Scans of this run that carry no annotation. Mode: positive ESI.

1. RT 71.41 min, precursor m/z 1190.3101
609.7863 100
581.7516 94
610.7510 56
608.8234 53
580.7775 52
582.7538 46

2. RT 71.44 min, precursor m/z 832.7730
814.8680 100
575.5864 62
815.9999 35
549.5447 34
355.1428 20
576.5544 14
563.6462 13
548.7729 13
796.7612 10
772.9203 10
774.9130 9
594.7699 8
267.2056 8
240.2834 8
550.6663 7
562.7841 7
281.0766 7
545.7616 7
798.0131 7
803.8572 6
266.2544 6
184.0858 6
758.8376 6
577.9180 5
510.7386 5
285.3395 5
802.9482 5
504.4503 5

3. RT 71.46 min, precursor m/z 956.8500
939.9624 100
657.6847 41
656.7133 38
939.0507 18
604.6495 18
605.6566 15
631.6654 13
630.6611 13
921.9637 11
655.7175 10
603.6471 8
629.6641 7

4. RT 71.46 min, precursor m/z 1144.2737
1126.4225 100
891.5928 85
892.6259 73
1084.4688 39
1056.2013 26
537.0045 20
956.0619 18
592.8341 17
859.0569 17
1085.2562 17
1083.3324 17
1127.4570 14
685.9800 12
735.3773 12
877.2357 12
462.5127 12
327.1397 11
1081.1154 11
643.6689 10
533.6692 10
893.9366 10
583.5969 9
1104.7083 8
604.8093 8
824.1842 8
560.6188 8
996.0621 8
962.7062 7

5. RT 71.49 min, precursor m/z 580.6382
562.7217 100
563.7271 55
324.4000 22
296.3552 18
325.3914 6

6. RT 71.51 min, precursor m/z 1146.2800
608.7570 100
538.6226 83
594.8267 44
552.6882 42
580.7163 11
566.8217 10
1128.1484 9
893.7777 7
1129.2013 6
1086.2601 6
560.4945 5

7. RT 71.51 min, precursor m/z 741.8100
610.6768 100
609.6732 36
132.1381 19
592.6658 6
297.3340 6
353.3967 6
133.1414 6
296.3306 5
608.6703 5

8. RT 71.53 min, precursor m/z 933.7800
651.6411 100
625.6299 45
649.6461 34
652.6403 28
677.6470 23
627.6245 21
599.6071 18
626.6338 12
653.6434 11
650.6211 10
629.6415 9
623.6110 7
678.6230 7
916.1359 7
628.6532 5
600.6591 5
603.5813 4

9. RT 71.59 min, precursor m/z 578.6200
560.6964 100
300.3476 76
265.2850 48
561.6709 37
282.3207 27
272.3255 26
310.3445 23
239.2455 18
338.4175 18
326.3710 17
254.3205 17
548.7184 14
518.5298 12

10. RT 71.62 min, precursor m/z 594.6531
576.7477 100
548.6965 37
577.7512 26
282.3004 15
338.4169 10
310.3674 6
328.3464 5
300.3387 4

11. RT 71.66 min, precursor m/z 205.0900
148.9971 100
187.1621 64
163.0603 20
137.1473 18
186.2168 15
135.0556 13
188.1096 12
119.0005 11
177.1989 10
145.1737 8
147.1089 6
109.0462 6
158.1915 5
128.1391 5

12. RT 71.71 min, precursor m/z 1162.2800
609.6733 100
553.6101 93
610.6765 54
552.6065 50
608.6696 47
554.6131 43
581.6445 7
580.6404 4

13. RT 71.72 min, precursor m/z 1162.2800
609.7941 100
553.7027 81
610.7689 55
608.8252 45
552.7261 44
554.6948 38
581.8052 8
580.7781 5

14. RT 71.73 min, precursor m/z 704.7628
687.7698 100
340.3703 73
686.6694 65
284.2511 50
184.0342 18
669.8204 14
380.3839 12
579.4685 12
644.6296 11
668.7080 9
185.0637 5
312.3495 5
646.6238 5
368.4011 4

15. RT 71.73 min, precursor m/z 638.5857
548.6122 100
492.5481 76
352.3925 37
282.3144 35
301.3298 27
357.3890 26
283.2633 25
370.3456 24
338.3771 24
520.5816 23
311.2962 21
356.3920 19
268.2966 19
582.2460 18
324.3575 17
358.9476 14
454.2091 13
407.2346 13
432.3619 13
310.3502 12
531.1299 12
376.7346 12
356.6867 12
628.7453 11
97.9020 11
128.8725 10
96.1182 10
149.0018 10

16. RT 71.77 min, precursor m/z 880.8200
579.6423 100
578.6607 80
607.6569 79
580.6418 72
581.6589 71
606.6637 60
577.6483 25
863.9261 20
605.6558 16
552.6383 10
553.5954 8

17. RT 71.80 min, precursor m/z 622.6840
604.7891 100
300.3350 94
338.4178 32
576.7661 25
282.3318 20
310.3662 13
592.7159 9
328.3623 7
267.2438 6
603.9512 5
605.7161 5
562.6576 4

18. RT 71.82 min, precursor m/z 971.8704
954.0609 100
955.0350 71
953.1659 43
912.1404 16
937.1562 11
633.7721 10
914.1101 10
657.7437 9
915.9167 9
672.7044 8
911.2515 8
671.7994 7
645.8192 7
936.2496 6
619.6708 6
656.7272 5
913.3285 5
929.1169 5
670.7730 4
605.7544 4
944.5455 4
870.9457 4
870.1166 4

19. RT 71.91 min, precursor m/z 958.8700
941.9781 100
659.6990 61
658.7212 54
631.6541 35
632.6780 30
633.6726 29
630.6875 28
657.6843 19
604.6619 17
605.6371 17
941.0559 13
923.9773 11
629.7773 9
603.6454 9
660.6702 7
661.6926 6
602.6641 5
656.6860 5

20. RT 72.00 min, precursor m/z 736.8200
736.8254 100
184.0733 20
372.3803 12
371.3703 11
356.3898 11
367.1673 10
368.1747 7
185.0748 7
445.3889 7
718.7303 6
310.3524 6
605.6449 6
615.7040 5
95.0855 5
171.1137 5
604.6379 5
402.1517 5
551.0301 5
185.1766 4
427.3627 4
365.2333 4
658.8163 4

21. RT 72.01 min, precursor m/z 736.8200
719.8462 100
718.9694 32
718.0577 12
701.6931 7
372.4441 6
582.7493 5
680.8557 5
676.7286 4

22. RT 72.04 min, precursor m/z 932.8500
631.7019 100
633.6627 93
632.6785 89
915.9524 88
630.7004 63
606.6820 47
607.6657 47
605.6505 42
604.6498 26
629.6741 17
897.9092 13
659.7163 13
915.2035 10
603.6606 9
658.7382 9
634.6812 9
635.6836 7
661.6913 7
579.6013 5
916.6331 5

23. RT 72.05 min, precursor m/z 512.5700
358.3944 100
357.3913 89
356.3879 19

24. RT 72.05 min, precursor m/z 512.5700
358.4381 100

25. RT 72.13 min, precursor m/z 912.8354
629.6512 100
895.1144 31
895.9705 26
655.6641 23
589.7023 9
628.7069 7
266.2513 7
894.0574 6
627.6767 5
603.6061 4
630.6082 4

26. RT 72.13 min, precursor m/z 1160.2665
608.6690 100
552.6067 88
296.3303 27
352.3923 9
580.6384 7
590.6575 7
534.5936 4

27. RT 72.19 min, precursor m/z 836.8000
818.8506 100
819.9788 58
801.9346 49
563.6517 34
537.6602 27
776.9116 19
577.7314 16
565.5919 15
551.6147 14
777.7625 12
552.6130 10
800.8717 10
577.1158 9
678.6992 9
591.5768 8
762.7073 8
468.5338 7
541.4899 7
512.5221 6
781.7139 6
549.7362 6
523.6639 5
778.8153 5
549.0688 5
360.3588 5
527.6912 5
790.9568 5
470.5192 5

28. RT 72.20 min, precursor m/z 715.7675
697.7344 100
688.8521 23
698.6960 14
561.6093 12
589.7106 10
631.6559 9
575.6731 9
547.7342 9
617.7914 8
435.4711 7
533.5840 7
603.7321 7
645.7239 7
659.8031 7
421.4945 7
379.3830 6
519.6576 6
505.6929 6
474.6702 5
393.4071 5
552.6850 5
193.1460 5
657.6056 5
337.2881 5
655.6990 4
613.7949 4

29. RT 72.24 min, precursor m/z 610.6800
591.8290 100
592.8222 17

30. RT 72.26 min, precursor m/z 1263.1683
1245.5112 100
701.6111 35
1246.2217 30
700.6442 26
702.7139 23
1205.4774 22
1203.2968 22
1233.0829 20
676.6003 19
1201.9434 16
878.0712 14
652.6754 14
650.7393 14
1175.5045 11
1244.1379 11
1166.0953 11
1219.4381 10
807.8551 10
728.5515 10
1217.3760 10
1007.8187 10
658.4589 9
1227.2235 9
1149.0382 9
1152.6431 9
827.0238 9
755.5251 8
659.4069 8

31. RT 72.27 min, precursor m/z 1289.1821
700.6377 100
1271.4341 56
728.6643 40
701.6536 25
907.7827 16
1272.3739 15
702.7446 15
1089.9236 10
1280.5483 9
678.7736 9
966.3530 8
725.5518 8
1228.2240 7
1215.3582 7
1244.3447 6
543.2910 5
1231.3633 5
1023.2302 5
555.0935 4
1213.4819 4
1245.5458 4
431.2681 4

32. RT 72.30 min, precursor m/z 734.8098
717.8584 100
717.1348 21
716.1135 5

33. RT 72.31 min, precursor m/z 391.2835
279.1369 100
148.9914 88
113.1108 29
167.0004 21
261.0614 16
71.0612 13
373.3004 9

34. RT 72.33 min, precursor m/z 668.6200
650.7080 100
370.3875 76
651.5651 56
371.4107 52
369.4302 39
649.9301 24
311.2990 19
283.3025 16
578.6434 14
610.6619 13
549.9926 12
632.7056 12
580.7825 10
612.7800 10
652.4459 10
481.6749 10
532.6080 9
343.4264 9
639.7802 8
597.7538 8
295.2038 8
520.7415 8
550.8681 7
607.4949 7
436.2669 7
312.1787 7
573.4245 7
428.4574 6

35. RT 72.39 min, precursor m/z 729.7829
711.8208 100
702.9606 36
673.7838 14
477.4095 14
519.5872 14
547.6655 14
712.8353 14
589.7106 13
645.8315 13
390.2755 13
474.5464 13
533.6871 12
505.5978 12
575.6715 12
659.8696 11
617.7571 11
631.8058 11
561.6429 11
603.6909 11
611.8630 10
391.3068 9
435.4728 9
710.9106 9
463.5632 8
393.4162 8
475.5742 8
365.4029 7
612.8726 7

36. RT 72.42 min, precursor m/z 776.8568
759.9081 100
758.9032 48
520.7202 15
534.8497 6
492.5662 5

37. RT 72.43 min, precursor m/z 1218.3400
609.6729 100
608.6690 49
610.6765 48

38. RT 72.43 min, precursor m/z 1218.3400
609.8151 100
610.7568 51
608.8435 48

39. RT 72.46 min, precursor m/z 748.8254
731.8218 100
730.7770 29
688.7483 5
713.7642 4

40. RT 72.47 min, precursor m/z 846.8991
828.9005 100
829.8656 95
811.9517 43
547.6070 30
575.5705 28
577.5557 18
590.6707 15
549.6272 14
786.7715 13
603.6799 11
810.9266 10
573.4152 9
562.6736 8
578.6252 8
548.7385 7
772.6862 7
564.7178 7
794.0248 7
601.6938 7
790.2162 6
563.6843 6
813.1141 6
661.7075 6
788.9088 6
510.7120 5
817.0480 5
800.9497 5
726.8473 5

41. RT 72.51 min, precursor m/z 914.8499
897.9529 100
897.1019 58
563.6485 40
631.6782 25
615.6411 25
658.7326 18
629.6414 17
657.7432 13
896.2390 11
630.6861 10
655.7070 9
589.7030 8
628.7168 8
603.7131 7
648.7606 7
879.0869 7
656.6300 6
880.0366 6
854.9337 5

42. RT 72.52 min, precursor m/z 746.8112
729.8055 100
728.7623 70
605.6797 47
340.3117 22
184.0305 15
711.8750 12
284.3363 10
547.4496 10
686.6714 10
710.9376 5
700.6665 5
704.7748 4

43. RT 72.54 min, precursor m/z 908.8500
607.6372 100
606.6678 75
609.6498 30
608.6583 28
605.6318 22
792.0031 16
891.9548 12
635.6420 12
634.6365 11
625.5895 8
579.5837 8
580.5975 7
581.6129 7
890.9281 5
578.5857 5
626.5886 4

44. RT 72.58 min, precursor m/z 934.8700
633.6783 100
632.6651 76
635.6731 62
634.6606 59
607.6534 44
917.9635 42
606.6470 39
605.6509 27
661.7261 24
631.6940 22
608.6901 19
609.6802 19
660.7575 17
578.6308 16
604.6230 16
579.6394 16
917.0580 15
663.7915 10
662.7059 9
564.8102 8
577.6103 8
653.6649 6
550.6164 6
651.6102 5
551.5356 5
603.6041 4
678.8737 4
900.0729 4

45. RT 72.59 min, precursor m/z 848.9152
549.5505 100
832.0170 87
577.5765 70
575.5369 49
830.8823 39
603.5710 27
814.0192 24
788.6237 10
551.6121 9
796.0172 9
579.6680 6
578.6224 6
547.5499 5
550.6714 5
201.0382 5

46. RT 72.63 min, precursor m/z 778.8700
761.9556 100
440.4636 77
439.4465 61
743.6881 26
761.0010 25
760.1440 9
372.4171 8

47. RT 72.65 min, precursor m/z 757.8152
739.8278 100
281.0470 20
503.2141 19
740.8029 11
645.7169 10
631.8241 10
533.5901 10
547.6182 10
589.7010 10
701.9788 10
429.1104 10
673.7742 9
505.5358 9
603.7344 9
687.9077 9
659.7551 9
561.6230 8
519.6248 8
617.8483 7
393.3780 7
575.7502 6
463.6542 5
421.5041 5
449.5088 5
379.3972 5
516.6948 5
683.8162 5
340.9839 4

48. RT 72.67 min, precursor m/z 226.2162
167.1234 100
86.0901 25
166.1338 25
208.1412 24
100.0724 20
150.1424 16
209.1291 14
141.1025 13
168.1515 8
184.1654 8
122.1137 5

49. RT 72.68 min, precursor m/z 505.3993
487.4085 100
488.3777 25
445.3080 24
447.3653 15
469.5073 12
123.1081 9
463.4675 8
496.7433 8
252.9358 7
446.4105 7
417.1346 7
429.4210 6
365.3241 6
460.4326 6
403.1500 5
470.5183 5
351.2396 5
379.2888 5
461.6869 5
355.2332 5
401.1971 4
221.2061 4
431.2627 4

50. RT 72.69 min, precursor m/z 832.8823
814.9667 100
797.9377 67
815.9226 65
772.8163 11
355.0134 11
780.0216 9
774.9791 8
566.6788 8
356.1073 7
796.8975 6
548.7257 6
580.2965 5
758.9226 5

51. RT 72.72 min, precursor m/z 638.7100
619.8834 100
620.8740 32

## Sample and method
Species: Homo sapiens
Acquired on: LTQ Orbitrap Velos
Preparation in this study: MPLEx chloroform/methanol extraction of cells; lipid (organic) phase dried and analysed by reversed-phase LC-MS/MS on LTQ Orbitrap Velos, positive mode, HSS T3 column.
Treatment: mock infection
Method: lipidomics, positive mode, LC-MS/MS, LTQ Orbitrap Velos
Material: primary human airway epithelial cells
Extract: MPLEx chloroform/methanol, lipid phase
Time: 48 h
Project: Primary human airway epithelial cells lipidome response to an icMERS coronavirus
